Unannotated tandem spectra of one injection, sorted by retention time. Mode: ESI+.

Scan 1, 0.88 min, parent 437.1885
100.0837 (0.11);
105.0412 (0.02);
114.0994 (0.02);
303.1058 (0.04);
316.0942 (0.02);
352.1605 (0.07);
353.1673 (0.06);
357.0736 (0.03);
434.2425 (0.04);
437.1868 (1.00)

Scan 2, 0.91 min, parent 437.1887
100.0829 (0.05);
303.1125 (0.05);
334.2328 (0.04);
352.1559 (0.12);
354.1758 (0.04);
406.1781 (0.05);
420.1857 (0.04);
434.2481 (0.06);
435.2274 (0.05);
437.1875 (1.00)

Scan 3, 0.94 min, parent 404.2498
120.0756 (0.19);
336.2437 (0.24);
350.2591 (0.15);
372.2217 (1.00);
373.2247 (0.25);
374.2199 (0.42);
375.2209 (0.07);
386.2369 (0.62);
387.2399 (0.10);
388.2365 (0.19)

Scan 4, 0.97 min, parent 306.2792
83.0544 (0.02);
100.0826 (0.03);
125.0812 (0.09);
142.1100 (0.06);
207.1679 (0.01);
224.1958 (0.13);
225.1965 (0.01);
306.2791 (1.00)

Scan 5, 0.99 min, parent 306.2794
83.0540 (0.02);
100.0826 (0.02);
125.0812 (0.11);
126.0840 (0.01);
142.1100 (0.07);
179.9735 (0.01);
207.1664 (0.01);
224.1955 (0.14);
225.1988 (0.02);
306.2791 (1.00)

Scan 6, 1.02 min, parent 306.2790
83.0532 (0.02);
100.0834 (0.02);
125.0814 (0.11);
142.1097 (0.07);
179.9728 (0.01);
207.1667 (0.01);
207.9723 (0.01);
224.1955 (0.15);
225.1977 (0.01);
306.2791 (1.00)

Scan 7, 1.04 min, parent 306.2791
83.0546 (0.02);
100.0828 (0.02);
125.0811 (0.11);
126.0848 (0.01);
142.1100 (0.06);
179.9742 (0.01);
207.9704 (0.01);
224.1958 (0.14);
225.1976 (0.02);
306.2790 (1.00)

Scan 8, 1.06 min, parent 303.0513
83.0541 (0.17);
87.9913 (0.07);
100.0844 (0.06);
116.0250 (0.05);
125.0815 (0.74);
142.1089 (0.44);
207.1687 (0.11);
224.1964 (1.00);
225.2005 (0.09);
269.1109 (0.05)

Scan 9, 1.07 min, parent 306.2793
83.0539 (0.02);
100.0820 (0.02);
125.0815 (0.12);
142.1098 (0.08);
143.1113 (0.01);
179.9716 (0.01);
207.1669 (0.01);
224.1956 (0.16);
225.1984 (0.03);
306.2791 (1.00)

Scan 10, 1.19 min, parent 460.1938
191.0094 (0.07);
388.2396 (0.07);
406.2058 (0.04);
424.2171 (1.00);
425.2188 (0.19);
426.2146 (0.41);
427.2223 (0.03);
458.1375 (0.03);
458.2431 (0.03);
460.1971 (0.52)

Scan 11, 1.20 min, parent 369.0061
120.0752 (0.14);
133.0782 (0.07);
284.2748 (0.09);
338.2581 (1.00);
339.2639 (0.19);
352.2765 (0.42);
353.2835 (0.12);
367.1755 (0.12)

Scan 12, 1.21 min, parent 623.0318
331.9436 (0.11);
393.9637 (0.22);
413.9705 (0.15);
415.9665 (0.14);
455.9830 (0.20);
475.9903 (0.20);
477.9851 (0.35);
540.0042 (0.92);
558.0144 (0.28);
623.0317 (1.00)

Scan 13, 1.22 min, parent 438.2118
120.0753 (0.35);
135.0553 (0.22);
370.2072 (0.67);
372.2016 (0.18);
384.2227 (0.39);
406.1833 (1.00);
407.1871 (0.18);
408.1835 (0.69);
420.1981 (0.56);
422.1961 (0.36)

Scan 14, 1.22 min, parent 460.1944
141.0523 (0.04);
329.0728 (0.04);
380.1804 (0.04);
388.2358 (0.05);
424.2154 (1.00);
425.2254 (0.17);
426.2115 (0.24);
460.1946 (0.51)

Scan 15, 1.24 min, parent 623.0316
331.9445 (0.11);
393.9634 (0.21);
413.9701 (0.12);
415.9665 (0.13);
455.9831 (0.18);
475.9895 (0.19);
477.9853 (0.34);
540.0043 (0.90);
558.0149 (0.29);
623.0319 (1.00)

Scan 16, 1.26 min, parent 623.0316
331.9441 (0.11);
393.9637 (0.20);
413.9712 (0.13);
415.9663 (0.12);
455.9831 (0.18);
475.9895 (0.21);
477.9858 (0.33);
540.0040 (0.89);
558.0151 (0.29);
623.0317 (1.00)

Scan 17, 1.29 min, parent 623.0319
331.9445 (0.11);
393.9634 (0.22);
413.9709 (0.13);
415.9668 (0.14);
455.9829 (0.18);
475.9899 (0.19);
477.9859 (0.35);
540.0041 (0.94);
558.0155 (0.31);
623.0320 (1.00)

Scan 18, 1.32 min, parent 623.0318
331.9440 (0.11);
393.9638 (0.20);
413.9709 (0.13);
415.9673 (0.13);
455.9828 (0.18);
475.9904 (0.20);
477.9853 (0.36);
540.0039 (0.85);
558.0153 (0.29);
623.0319 (1.00)

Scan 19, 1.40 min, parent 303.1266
91.0228 (0.04);
103.0254 (0.05);
105.0052 (1.00);
105.0414 (0.48);
106.0084 (0.10);
119.0597 (0.04);
147.0215 (0.30);
225.0741 (0.44);
226.0797 (0.08);
303.1259 (0.13)

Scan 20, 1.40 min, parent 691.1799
198.0398 (0.89);
199.0412 (0.12);
200.0190 (0.22);
211.0354 (0.81);
212.0385 (0.13);
215.0674 (1.00);
239.0330 (0.45);
435.1093 (0.12);
453.1252 (0.30);
691.1766 (0.22)

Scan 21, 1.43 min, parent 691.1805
193.0242 (0.17);
198.0397 (0.92);
199.0414 (0.12);
200.0197 (0.28);
211.0356 (0.79);
215.0678 (1.00);
239.0323 (0.40);
435.1104 (0.15);
453.1249 (0.25);
691.1798 (0.19)

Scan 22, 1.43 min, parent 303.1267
77.0068 (0.09);
81.0014 (0.03);
105.0049 (1.00);
105.0411 (0.33);
121.0016 (0.05);
131.0612 (0.03);
147.0206 (0.28);
225.0749 (0.31);
226.0791 (0.05);
303.1247 (0.10)

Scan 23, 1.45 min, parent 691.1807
86.0654 (0.14);
193.0239 (0.14);
198.0396 (1.00);
200.0193 (0.29);
211.0360 (0.80);
215.0670 (0.92);
239.0328 (0.37);
435.1100 (0.16);
453.1240 (0.23);
691.1815 (0.20)

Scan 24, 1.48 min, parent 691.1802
86.0651 (0.18);
193.0240 (0.18);
198.0395 (1.00);
200.0199 (0.31);
211.0358 (0.88);
215.0675 (0.95);
239.0330 (0.38);
435.1096 (0.15);
453.1241 (0.22);
691.1791 (0.21)

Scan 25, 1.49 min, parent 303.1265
103.0259 (0.09);
105.0048 (1.00);
105.0412 (0.47);
106.0441 (0.06);
107.0567 (0.05);
147.0192 (0.33);
199.0548 (0.05);
225.0745 (0.40);
226.0764 (0.08);
303.1289 (0.07)

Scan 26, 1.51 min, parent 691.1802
86.0653 (0.16);
193.0240 (0.17);
198.0397 (1.00);
200.0196 (0.26);
211.0361 (0.82);
215.0678 (0.86);
239.0333 (0.40);
435.1097 (0.12);
453.1240 (0.23);
691.1801 (0.12)

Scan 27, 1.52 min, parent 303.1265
79.0256 (0.05);
105.0048 (1.00);
105.0407 (0.45);
147.0191 (0.21);
225.0744 (0.28);
303.1244 (0.14)

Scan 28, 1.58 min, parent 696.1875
86.0659 (0.32);
198.0384 (1.00);
200.0195 (0.48);
211.0371 (0.96);
215.0669 (0.96);
217.0835 (0.39);
239.0332 (0.52);
455.1317 (0.24);
657.2156 (0.27);
693.1781 (0.37)

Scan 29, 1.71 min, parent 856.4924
272.1136 (0.10);
292.0872 (0.12);
357.1730 (1.00);
358.1783 (0.27);
405.1395 (0.36);
452.3391 (0.32);
453.3504 (0.11);
484.2734 (0.32);
485.2843 (0.14);
532.2481 (0.17)

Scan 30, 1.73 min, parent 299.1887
121.0744 (0.08);
145.0785 (1.00);
146.0806 (0.08);
155.0613 (0.08);
157.0779 (0.10);
169.0784 (0.14);
183.0966 (0.07);
197.1146 (0.14);
284.1662 (0.17);
299.1890 (0.48)

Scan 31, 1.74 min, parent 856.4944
213.1414 (0.10);
272.1169 (0.11);
357.1725 (1.00);
358.1721 (0.17);
405.1404 (0.34);
406.1437 (0.13);
452.3460 (0.42);
453.3444 (0.13);
484.2755 (0.25);
532.2445 (0.12)

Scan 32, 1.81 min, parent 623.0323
331.9440 (0.10);
393.9636 (0.20);
413.9709 (0.12);
415.9661 (0.12);
455.9839 (0.18);
475.9898 (0.19);
477.9852 (0.35);
540.0042 (0.87);
558.0155 (0.28);
623.0313 (1.00)

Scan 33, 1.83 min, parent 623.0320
393.9636 (0.22);
413.9711 (0.14);
415.9664 (0.14);
455.9826 (0.20);
475.9896 (0.22);
477.9850 (0.36);
540.0038 (0.94);
541.0059 (0.11);
558.0149 (0.30);
623.0319 (1.00)

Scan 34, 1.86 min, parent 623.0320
331.9444 (0.11);
393.9639 (0.20);
413.9706 (0.14);
415.9662 (0.13);
455.9825 (0.18);
475.9893 (0.21);
477.9854 (0.35);
540.0041 (0.91);
558.0145 (0.30);
623.0320 (1.00)

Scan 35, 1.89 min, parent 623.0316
331.9435 (0.11);
393.9632 (0.22);
413.9713 (0.13);
415.9661 (0.12);
455.9823 (0.18);
475.9902 (0.21);
477.9856 (0.36);
540.0038 (0.90);
558.0147 (0.30);
623.0314 (1.00)

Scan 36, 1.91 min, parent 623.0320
331.9442 (0.10);
393.9638 (0.19);
413.9712 (0.12);
415.9660 (0.12);
455.9826 (0.16);
475.9892 (0.21);
477.9855 (0.34);
540.0040 (0.88);
558.0150 (0.27);
623.0317 (1.00)

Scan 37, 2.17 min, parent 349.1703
105.0414 (1.00);
106.0452 (0.15);
130.9754 (0.05);
167.0630 (0.10);
169.0793 (0.05);
185.0771 (0.09);
195.0605 (0.05)

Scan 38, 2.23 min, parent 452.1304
107.0191 (0.13);
135.0556 (1.00);
136.0607 (0.11);
167.9723 (0.60);
168.9771 (0.13);
191.9754 (0.14);
224.0014 (0.17);
267.1239 (0.16);
434.1188 (0.16);
452.1286 (0.17)

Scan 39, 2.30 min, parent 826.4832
156.0798 (0.33);
213.1432 (0.35);
270.1930 (0.32);
345.1151 (0.17);
397.2999 (1.00);
398.3019 (0.18);
430.1739 (0.61);
557.2765 (0.46);
558.2807 (0.19);
826.4853 (0.31)

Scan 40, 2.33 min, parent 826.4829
156.0791 (0.53);
270.1923 (0.45);
345.1177 (0.24);
397.2993 (1.00);
398.3035 (0.32);
430.1737 (0.77);
431.1764 (0.23);
557.2750 (0.38);
558.2762 (0.25);
826.4840 (0.21)

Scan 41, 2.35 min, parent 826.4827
156.0789 (0.46);
213.1418 (0.25);
243.1525 (0.23);
270.1935 (0.37);
345.1219 (0.24);
397.3001 (1.00);
398.3000 (0.32);
430.1730 (0.71);
557.2755 (0.36);
826.4819 (0.21)

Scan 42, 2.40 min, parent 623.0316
331.9432 (0.12);
393.9630 (0.22);
413.9705 (0.15);
415.9652 (0.13);
455.9827 (0.19);
475.9894 (0.23);
477.9853 (0.37);
540.0040 (0.94);
558.0157 (0.33);
623.0314 (1.00)

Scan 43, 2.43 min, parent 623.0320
331.9436 (0.11);
393.9634 (0.22);
413.9706 (0.14);
415.9661 (0.12);
455.9830 (0.17);
475.9899 (0.20);
477.9850 (0.35);
540.0038 (0.92);
558.0151 (0.32);
623.0315 (1.00)

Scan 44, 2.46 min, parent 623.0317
331.9442 (0.09);
393.9636 (0.20);
413.9703 (0.13);
415.9669 (0.12);
455.9826 (0.17);
475.9901 (0.19);
477.9850 (0.33);
540.0039 (0.88);
558.0151 (0.28);
623.0319 (1.00)

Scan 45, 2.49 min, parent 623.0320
331.9443 (0.11);
393.9646 (0.19);
413.9713 (0.12);
415.9662 (0.11);
455.9831 (0.16);
475.9903 (0.18);
477.9850 (0.32);
540.0042 (0.87);
558.0155 (0.28);
623.0319 (1.00)

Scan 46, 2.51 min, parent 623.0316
331.9441 (0.11);
393.9637 (0.21);
413.9710 (0.14);
415.9661 (0.13);
455.9832 (0.19);
475.9897 (0.21);
477.9851 (0.35);
540.0042 (0.92);
558.0152 (0.30);
623.0319 (1.00)

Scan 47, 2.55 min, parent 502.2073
221.1124 (0.05);
384.2243 (0.56);
385.2286 (0.12);
386.2169 (0.09);
420.2003 (1.00);
421.2074 (0.34);
422.1972 (0.72);
423.1975 (0.08);
424.1943 (0.06);
502.2087 (0.13)

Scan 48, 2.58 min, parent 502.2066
141.0490 (0.04);
384.2206 (0.23);
385.2280 (0.06);
386.2183 (0.09);
420.1988 (1.00);
421.2035 (0.26);
422.2007 (0.58);
423.1982 (0.05);
424.2009 (0.05);
502.2025 (0.06)

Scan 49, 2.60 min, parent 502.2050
117.0431 (0.06);
384.2237 (0.30);
385.2241 (0.11);
386.2211 (0.15);
420.1983 (1.00);
421.2043 (0.14);
422.1980 (0.82);
423.2018 (0.11);
424.2033 (0.06);
502.2072 (0.10)

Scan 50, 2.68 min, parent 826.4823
142.0620 (0.35);
199.1248 (0.26);
270.1924 (0.38);
359.1332 (0.29);
383.2836 (1.00);
384.2874 (0.19);
444.1893 (0.65);
468.3395 (0.19);
557.2762 (0.31);
826.4843 (0.19)

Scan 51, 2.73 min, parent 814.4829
128.0816 (0.28);
156.0793 (1.00);
182.0978 (0.23);
213.1426 (0.35);
244.1750 (0.22);
359.1332 (0.31);
371.2822 (0.66);
444.1920 (0.56);
571.2927 (0.43);
814.4835 (0.26)

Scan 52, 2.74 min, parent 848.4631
470.1690 (0.03);
576.2997 (0.03);
694.3304 (0.19);
695.3256 (0.05);
696.3342 (0.03);
848.4674 (1.00)

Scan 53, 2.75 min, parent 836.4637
270.1895 (0.03);
359.1387 (0.03);
412.1562 (0.03);
444.1941 (0.04);
593.2764 (0.15);
594.2958 (0.04);
682.3276 (0.10);
683.3367 (0.03);
834.4439 (0.12);
836.4667 (1.00)

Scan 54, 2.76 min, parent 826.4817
199.1254 (1.00);
270.1924 (0.22);
331.1373 (0.19);
359.1340 (0.28);
383.2822 (0.57);
384.2874 (0.18);
430.1721 (0.26);
444.1908 (0.34);
557.2787 (0.44);
826.4839 (0.22)

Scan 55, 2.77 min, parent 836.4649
359.1364 (0.03);
412.1559 (0.03);
444.1821 (0.03);
593.2787 (0.16);
594.2834 (0.06);
682.3315 (0.12);
683.3151 (0.03);
684.3205 (0.03);
834.4427 (0.11);
836.4653 (1.00)

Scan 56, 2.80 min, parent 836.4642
359.1328 (0.04);
442.1739 (0.02);
571.2921 (0.03);
593.2745 (0.13);
594.2797 (0.05);
680.3077 (0.05);
682.3300 (0.08);
683.3172 (0.03);
834.4487 (0.17);
836.4644 (1.00)

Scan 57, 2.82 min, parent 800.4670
137.1074 (0.11);
244.1766 (0.28);
331.1399 (0.13);
359.1345 (0.46);
444.1897 (1.00);
445.1925 (0.29);
513.2765 (0.11);
557.2767 (0.20);
558.2867 (0.10);
800.4645 (0.12)

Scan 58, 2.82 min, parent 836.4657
359.1313 (0.03);
412.1617 (0.03);
444.1951 (0.03);
571.2929 (0.04);
593.2731 (0.13);
594.2787 (0.05);
680.3139 (0.06);
682.3211 (0.11);
834.4465 (0.21);
836.4619 (1.00)

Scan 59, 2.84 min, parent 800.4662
182.0434 (0.11);
244.1754 (0.26);
331.1376 (0.18);
359.1336 (0.45);
360.1388 (0.13);
442.3230 (0.11);
444.1903 (1.00);
445.1947 (0.28);
557.2733 (0.19);
800.4621 (0.16)

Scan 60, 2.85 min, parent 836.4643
412.1693 (0.04);
416.2782 (0.02);
444.1837 (0.02);
593.2804 (0.13);
594.2787 (0.03);
680.3022 (0.03);
682.3217 (0.09);
683.3294 (0.04);
834.4504 (0.22);
836.4640 (1.00)

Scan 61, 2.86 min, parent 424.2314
120.0740 (0.20);
320.2479 (0.59);
321.2506 (0.13);
334.2627 (0.20);
356.2264 (1.00);
357.2301 (0.26);
358.2242 (0.24);
370.2431 (0.41);
371.2453 (0.12);
392.2018 (0.15)

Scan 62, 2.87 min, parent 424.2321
120.0752 (0.20);
320.2483 (0.41);
334.2636 (0.11);
356.2263 (1.00);
357.2303 (0.23);
358.2236 (0.30);
370.2436 (0.34);
372.2406 (0.10);
388.2527 (0.10);
392.2042 (0.13)

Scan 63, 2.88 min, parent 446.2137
117.0446 (0.03);
309.0636 (0.04);
374.2585 (0.87);
375.2608 (0.18);
410.2361 (1.00);
411.2417 (0.23);
412.2356 (0.28);
413.2312 (0.02);
444.3778 (0.03)

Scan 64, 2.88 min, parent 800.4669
182.0442 (0.13);
244.1752 (0.25);
359.1323 (0.55);
360.1391 (0.12);
444.1899 (1.00);
445.1934 (0.41);
495.2632 (0.13);
513.2727 (0.14);
557.2740 (0.16);
800.4738 (0.13)

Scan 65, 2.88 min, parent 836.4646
156.0779 (0.04);
410.2347 (0.12);
444.1892 (0.04);
593.2752 (0.16);
594.2812 (0.06);
680.3056 (0.18);
681.2958 (0.04);
682.3169 (0.08);
834.4498 (0.62);
836.4639 (1.00)

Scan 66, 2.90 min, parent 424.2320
120.0750 (0.18);
320.2474 (0.16);
356.2262 (1.00);
357.2299 (0.23);
358.2241 (0.29);
370.2430 (0.34);
371.2465 (0.08);
372.2400 (0.09);
392.2044 (0.12);
394.2016 (0.08)

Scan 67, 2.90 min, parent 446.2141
374.2588 (0.71);
375.2621 (0.13);
410.2372 (1.00);
411.2398 (0.23);
412.2340 (0.27);
413.2360 (0.03)

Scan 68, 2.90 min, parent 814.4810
116.0434 (0.26);
156.0789 (0.30);
270.1940 (0.53);
331.1383 (0.20);
359.1332 (0.50);
371.2822 (0.25);
444.1899 (1.00);
445.1928 (0.26);
543.2612 (0.26);
571.2925 (0.19)

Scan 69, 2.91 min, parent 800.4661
244.1745 (0.36);
331.1431 (0.11);
359.1349 (0.58);
378.2920 (0.28);
410.2352 (0.17);
444.1898 (1.00);
445.1936 (0.29);
513.2772 (0.12);
557.2769 (0.19);
800.4703 (0.10)

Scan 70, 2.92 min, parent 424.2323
120.0753 (0.18);
320.2484 (0.17);
356.2261 (1.00);
357.2288 (0.25);
358.2236 (0.28);
370.2423 (0.34);
371.2458 (0.09);
372.2401 (0.09);
392.2045 (0.10);
394.2021 (0.07)

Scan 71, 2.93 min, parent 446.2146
233.0953 (0.03);
374.2582 (0.62);
375.2618 (0.14);
410.2363 (1.00);
411.2400 (0.22);
412.2332 (0.32);
413.2366 (0.05)

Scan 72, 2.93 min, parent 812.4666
116.0433 (0.21);
156.0800 (0.20);
256.1774 (0.17);
270.1926 (0.32);
359.1328 (0.48);
360.1331 (0.12);
410.2336 (0.16);
444.1907 (1.00);
445.1946 (0.31);
543.2599 (0.17)

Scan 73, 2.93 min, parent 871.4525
374.2588 (0.13);
375.2586 (0.03);
410.2366 (1.00);
411.2401 (0.23);
412.2338 (0.30);
413.2355 (0.06);
446.2153 (0.19);
447.2185 (0.06);
448.2116 (0.10);
449.2147 (0.03)

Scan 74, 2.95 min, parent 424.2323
120.0752 (0.19);
320.2476 (0.15);
356.2263 (1.00);
357.2297 (0.23);
358.2239 (0.29);
370.2427 (0.32);
371.2462 (0.08);
372.2397 (0.10);
392.2046 (0.10);
394.2016 (0.06)

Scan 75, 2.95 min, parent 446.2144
213.0726 (0.02);
233.0941 (0.03);
374.2582 (0.69);
375.2614 (0.11);
410.2360 (1.00);
411.2396 (0.25);
412.2350 (0.25);
413.2312 (0.04)

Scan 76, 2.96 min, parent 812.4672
116.0432 (0.29);
256.1744 (0.12);
270.1932 (0.31);
331.1348 (0.11);
359.1353 (0.38);
444.1908 (1.00);
445.1913 (0.18);
446.1975 (0.10);
543.2681 (0.10);
812.4675 (0.13)

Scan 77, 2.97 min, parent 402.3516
115.9314 (0.22);
116.9365 (0.03);
133.9444 (0.13);
283.2511 (1.00);
284.2527 (0.11);
355.9387 (0.04);
370.2384 (0.08);
393.9684 (0.03);
400.2748 (0.27);
402.3486 (0.12)

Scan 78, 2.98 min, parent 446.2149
233.0949 (0.03);
374.2585 (0.63);
375.2633 (0.12);
410.2373 (1.00);
411.2399 (0.20);
412.2340 (0.32);
413.2395 (0.04)

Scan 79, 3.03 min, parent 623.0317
331.9438 (0.12);
393.9637 (0.21);
413.9704 (0.12);
415.9663 (0.12);
455.9824 (0.18);
475.9894 (0.19);
477.9854 (0.33);
540.0042 (0.87);
558.0152 (0.30);
623.0317 (1.00)

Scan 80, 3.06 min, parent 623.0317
331.9439 (0.12);
393.9639 (0.21);
413.9706 (0.14);
415.9662 (0.14);
455.9825 (0.19);
475.9891 (0.22);
477.9850 (0.35);
540.0043 (0.92);
558.0154 (0.31);
623.0319 (1.00)

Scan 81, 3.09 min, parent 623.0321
331.9442 (0.12);
393.9638 (0.20);
413.9698 (0.15);
415.9664 (0.13);
455.9829 (0.17);
475.9903 (0.21);
477.9860 (0.35);
540.0043 (0.93);
558.0153 (0.28);
623.0318 (1.00)

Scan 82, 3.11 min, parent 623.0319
331.9438 (0.11);
393.9643 (0.20);
413.9709 (0.13);
415.9665 (0.13);
455.9830 (0.17);
475.9897 (0.19);
477.9854 (0.33);
540.0037 (0.93);
558.0146 (0.29);
623.0316 (1.00)

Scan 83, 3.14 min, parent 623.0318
331.9436 (0.11);
393.9635 (0.21);
413.9712 (0.13);
415.9662 (0.12);
455.9819 (0.19);
475.9895 (0.20);
477.9848 (0.36);
540.0042 (0.90);
558.0153 (0.28);
623.0314 (1.00)

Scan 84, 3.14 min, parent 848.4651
551.2545 (0.01);
597.2700 (0.02);
694.3293 (0.20);
695.3329 (0.07);
696.3289 (0.02);
846.4520 (0.03);
848.4642 (1.00)

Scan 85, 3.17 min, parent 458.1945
120.0748 (0.21);
354.2112 (0.46);
368.2274 (0.13);
390.1882 (1.00);
391.1922 (0.21);
392.1861 (0.48);
404.2062 (0.25);
406.2027 (0.15);
426.1660 (0.13);
428.1612 (0.15)

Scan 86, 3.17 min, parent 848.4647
694.3273 (0.22);
695.3248 (0.14);
696.3273 (0.03);
697.3448 (0.02);
846.4445 (0.05);
848.4631 (1.00)

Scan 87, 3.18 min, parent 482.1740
372.2425 (0.11);
373.2446 (0.03);
408.2204 (1.00);
409.2243 (0.26);
410.2197 (0.31);
411.2202 (0.07);
444.1984 (0.32);
445.2015 (0.06);
446.1964 (0.21);
448.1929 (0.02)

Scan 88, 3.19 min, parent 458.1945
120.0749 (0.27);
354.2108 (0.49);
368.2267 (0.15);
390.1890 (1.00);
391.1929 (0.24);
392.1860 (0.58);
404.2053 (0.34);
406.2029 (0.17);
426.1660 (0.18);
428.1637 (0.17)

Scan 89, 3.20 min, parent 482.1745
372.2433 (0.08);
408.2211 (1.00);
409.2247 (0.21);
410.2187 (0.31);
411.2227 (0.06);
444.1980 (0.29);
445.2018 (0.06);
446.1960 (0.18);
447.1981 (0.04);
448.1940 (0.02)

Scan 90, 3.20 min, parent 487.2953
263.0344 (0.33);
319.0988 (0.76);
320.1002 (0.17);
375.1642 (1.00);
376.1706 (0.18);
408.2210 (0.24);
410.2210 (0.61);
411.2223 (0.28);
446.1965 (0.15);
448.1960 (0.17)

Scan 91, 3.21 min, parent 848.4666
408.2216 (0.07);
444.1997 (0.08);
445.1954 (0.05);
446.1952 (0.07);
480.1760 (0.06);
694.3262 (0.22);
695.3283 (0.07);
696.3223 (0.05);
846.4479 (0.06);
848.4647 (1.00)

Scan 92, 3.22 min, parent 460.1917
120.0750 (0.28);
354.2104 (0.55);
356.2079 (0.15);
368.2273 (0.17);
390.1884 (1.00);
391.1919 (0.22);
392.1863 (0.60);
404.2051 (0.32);
406.2025 (0.20);
426.1668 (0.16)

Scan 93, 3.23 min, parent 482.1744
372.2438 (0.09);
408.2207 (1.00);
409.2247 (0.23);
410.2182 (0.28);
411.2217 (0.06);
444.1985 (0.29);
445.2007 (0.07);
446.1956 (0.18);
447.2011 (0.03);
448.1947 (0.04)

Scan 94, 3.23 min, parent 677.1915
86.0650 (0.15);
184.0229 (0.29);
195.0396 (1.00);
196.0415 (0.15);
198.0395 (0.80);
215.0679 (0.71);
217.0831 (0.37);
223.0363 (0.70);
437.1219 (0.13);
677.1971 (0.19)

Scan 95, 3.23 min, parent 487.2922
263.0327 (0.39);
319.0984 (0.72);
320.1038 (0.17);
375.1650 (1.00);
376.1715 (0.15);
408.2216 (0.27);
410.2196 (0.82);
411.2224 (0.26);
446.1918 (0.17);
448.1916 (0.29)

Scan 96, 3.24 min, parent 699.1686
617.2020 (0.23);
618.2017 (0.06);
619.2039 (0.11);
661.1896 (1.00);
662.1942 (0.30);
663.1898 (0.49);
664.1933 (0.15);
665.1969 (0.10);
697.1655 (0.29);
699.1650 (0.27)

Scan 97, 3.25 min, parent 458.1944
120.0752 (0.27);
354.2110 (0.47);
368.2269 (0.15);
390.1887 (1.00);
391.1929 (0.23);
392.1866 (0.61);
404.2048 (0.35);
406.2038 (0.18);
426.1668 (0.16);
428.1642 (0.18)

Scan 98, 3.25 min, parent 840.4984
156.0793 (0.42);
213.1429 (0.26);
270.1925 (0.33);
359.1339 (0.25);
397.2990 (1.00);
398.3015 (0.22);
444.1904 (0.76);
445.1930 (0.20);
571.2943 (0.39);
840.4984 (0.26)

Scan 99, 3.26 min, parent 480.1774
372.2436 (0.10);
408.2212 (1.00);
409.2232 (0.23);
410.2206 (0.26);
411.2202 (0.04);
444.1994 (0.34);
445.2000 (0.06);
446.1953 (0.20);
447.1964 (0.02);
448.1937 (0.03)

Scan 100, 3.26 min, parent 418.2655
100.0830 (0.10);
116.0437 (0.05);
121.0379 (0.04);
126.9953 (0.02);
137.1085 (0.02);
154.0464 (0.02);
182.0422 (0.10);
331.1385 (0.03);
359.1295 (0.03);
418.2652 (1.00)

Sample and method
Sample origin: Lyngbya sp.
Mass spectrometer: impact HD
Extract: dichloromethane-methanol (2:1)
Latitude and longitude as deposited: 4.27 S, 152.34 E
Shrimp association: shrimp
Setting: Papua New Guinea
Material: cyanobacterial biomass
Data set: Moorena bouillonii extracts
MassIVE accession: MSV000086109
